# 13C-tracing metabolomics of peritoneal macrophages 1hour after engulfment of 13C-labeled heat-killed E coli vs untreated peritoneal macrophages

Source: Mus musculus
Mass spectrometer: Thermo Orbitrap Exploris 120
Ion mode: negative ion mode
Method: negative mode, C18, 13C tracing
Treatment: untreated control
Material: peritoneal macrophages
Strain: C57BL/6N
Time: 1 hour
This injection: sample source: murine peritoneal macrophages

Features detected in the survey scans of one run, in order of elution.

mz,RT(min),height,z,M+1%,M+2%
102.020,0.56,1.5e5,-,-,-
186.965,0.56,1.4e5,-,-,-
151.063,0.56,1.4e5,-,-,-
131.035,0.56,1.3e5,-,-,-
149.056,0.56,1.3e5,-,-,-
217.083,0.56,1.2e5,-,-,-
510.859,0.56,1.1e5,-,-,-
110.985,0.56,9.3e4,-,-,-
243.087,0.56,9.2e4,-,-,-
290.088,0.56,9.1e4,-,-,-
255.087,0.56,9.1e4,-,-,-
118.016,0.56,8.6e4,-,-,-
192.859,0.56,8.3e4,-,-,-
287.052,0.56,1.0e6,1,10,-
165.040,0.56,9.8e5,-,-,-
80.917,0.56,9.7e5,-,-,-
162.842,0.56,9.6e5,-,-,-
164.840,0.56,8.8e5,-,-,-
153.869,0.56,6.9e5,-,-,-
112.955,0.56,6.9e5,-,-,-
203.067,0.56,6.7e5,-,-,-
167.834,0.56,6.0e5,-,-,-
92.928,0.56,5.9e5,-,-,-
152.002,0.56,5.6e5,-,-,-
137.892,0.56,5.3e5,-,-,-
138.980,0.56,4.9e5,-,-,-
178.894,0.56,4.6e5,-,-,-
288.779,0.56,3.8e5,-,-,-
169.834,0.56,3.3e5,-,-,-
72.993,0.56,3.3e5,-,-,-
225.841,0.56,3.3e5,-,-,-
212.023,0.56,3.0e5,-,-,-
179.056,0.56,3.0e5,-,-,-
287.841,0.56,2.9e5,-,-,-
140.986,0.56,2.9e5,-,-,-
95.952,0.56,2.8e5,-,-,-
342.000,0.56,2.7e5,-,-,-
156.925,0.56,2.7e5,-,-,-
167.837,0.56,2.7e5,-,-,-
286.969,0.56,2.6e5,-,-,-
